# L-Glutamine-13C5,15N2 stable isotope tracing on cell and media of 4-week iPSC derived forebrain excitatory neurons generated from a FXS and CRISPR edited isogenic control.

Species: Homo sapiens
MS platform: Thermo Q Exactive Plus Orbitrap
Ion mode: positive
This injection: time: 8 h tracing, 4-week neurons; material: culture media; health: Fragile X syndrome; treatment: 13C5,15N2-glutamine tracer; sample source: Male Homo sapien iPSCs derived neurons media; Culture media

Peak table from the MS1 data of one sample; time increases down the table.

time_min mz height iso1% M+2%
7.57 211.108 1.1e5 - -
7.57 383.240 8.9e4 - -
7.57 105.074 8.6e4 - -
7.60 336.087 7.6e5 - -
7.60 124.079 5.9e5 - -
7.60 244.079 3.6e5 - -
7.60 198.043 2.4e5 - -
7.60 200.184 1.8e5 - -
7.60 385.003 1.7e5 - -
7.60 333.091 1.7e5 - -
7.60 285.124 1.5e5 - -
7.60 246.181 1.4e5 - -
7.60 148.043 1.1e5 - -
7.60 147.169 1.1e5 - -
7.60 328.114 1.1e5 - -
7.60 165.139 1.0e5 - -
7.60 177.069 9.0e4 - -
7.60 163.112 7.8e4 - -
7.62 390.105 8.0e5 - -
7.62 258.088 5.7e5 - -
7.62 261.087 3.7e5 - -
7.62 124.999 2.4e5 - -
7.62 330.096 2.4e5 - -
7.62 120.075 1.8e5 - -
7.62 275.103 1.6e5 - -
7.62 213.090 1.3e5 - -
7.62 281.029 1.1e5 - -
7.64 314.138 5.8e5 - -
7.64 98.060 4.4e5 - -
7.64 214.067 4.3e5 - -
7.64 380.151 2.8e5 - -
7.64 308.114 2.5e5 - -
7.64 315.143 2.4e5 - -
7.64 235.072 2.4e5 - -
7.64 309.129 2.0e5 - -
7.64 585.174 1.9e5 - -
7.64 341.174 1.4e5 - -
7.64 180.062 1.3e5 - -
7.64 441.156 1.2e5 - -
7.64 105.045 1.2e5 - -
